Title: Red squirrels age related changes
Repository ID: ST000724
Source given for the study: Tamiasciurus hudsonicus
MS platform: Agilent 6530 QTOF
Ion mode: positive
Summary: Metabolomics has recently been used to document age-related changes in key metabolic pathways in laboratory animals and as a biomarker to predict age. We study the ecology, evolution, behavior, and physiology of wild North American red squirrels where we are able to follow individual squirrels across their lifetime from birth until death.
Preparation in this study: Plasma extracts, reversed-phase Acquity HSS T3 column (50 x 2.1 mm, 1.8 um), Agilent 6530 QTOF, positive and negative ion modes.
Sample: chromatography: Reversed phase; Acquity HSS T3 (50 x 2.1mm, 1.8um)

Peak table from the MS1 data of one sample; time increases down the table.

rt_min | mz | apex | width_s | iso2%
8.13 | 559.554 | 4.4e3 | 5 | -
8.13 | 203.034 | 3.5e3 | 6 | -
8.15 | 167.014 | 3.6e3 | 57 | -
8.23 | 366.845 | 4.2e3 | 5 | -
8.24 | 260.679 | 2.2e4 | 5 | -
8.24 | 169.120 | 2.1e4 | 5 | -
8.24 | 321.673 | 2.0e4 | 5 | -
8.24 | 419.241 | 9.4e3 | 5 | -
8.24 | 541.778 | 8.1e3 | 5 | -
8.24 | 253.641 | 7.2e3 | 5 | -
8.24 | 111.117 | 4.2e3 | 5 | -
8.24 | 278.156 | 3.0e3 | 5 | -
8.25 | 210.124 | 6.2e3 | 5 | -
8.26 | 211.144 | 7.1e3 | 5 | -
8.28 | 378.542 | 4.1e3 | 5 | -
8.29 | 378.539 | 4.6e3 | 5 | -
8.31 | 253.098 | 4.3e3 | 5 | -
8.33 | 409.201 | 3.1e3 | 4 | -
8.41 | 678.367 | 3.7e3 | 4 | -
8.43 | 379.510 | 3.1e3 | 5 | -
8.43 | 366.862 | 2.0e4 | 5 | -
8.43 | 360.858 | 4.9e3 | 4 | -
8.46 | 197.079 | 7.3e3 | 4 | -
8.48 | 482.764 | 1.5e4 | 5 | -
8.49 | 249.010 | 6.4e3 | 6 | -
8.49 | 160.992 | 4.6e3 | 5 | -
8.49 | 225.034 | 3.0e3 | 6 | -
8.50 | 202.018 | 1.4e4 | 6 | -
8.50 | 217.991 | 7.8e3 | 5 | -
8.51 | 123.044 | 3.1e3 | 6 | -
8.54 | 344.210 | 3.3e3 | 3 | -
8.55 | 430.492 | 4.2e3 | 6 | -
8.58 | 130.065 | 9.3e3 | 5 | -
8.58 | 430.742 | 3.6e3 | 5 | -
8.58 | 395.217 | 3.8e3 | 5 | -
8.58 | 128.025 | 3.3e3 | 5 | -
8.60 | 198.053 | 1.8e4 | 6 | -
8.60 | 673.323 | 4.1e3 | 4 | -
8.61 | 318.182 | 4.1e3 | 5 | -
8.62 | 544.194 | 1.2e4 | 3 | -
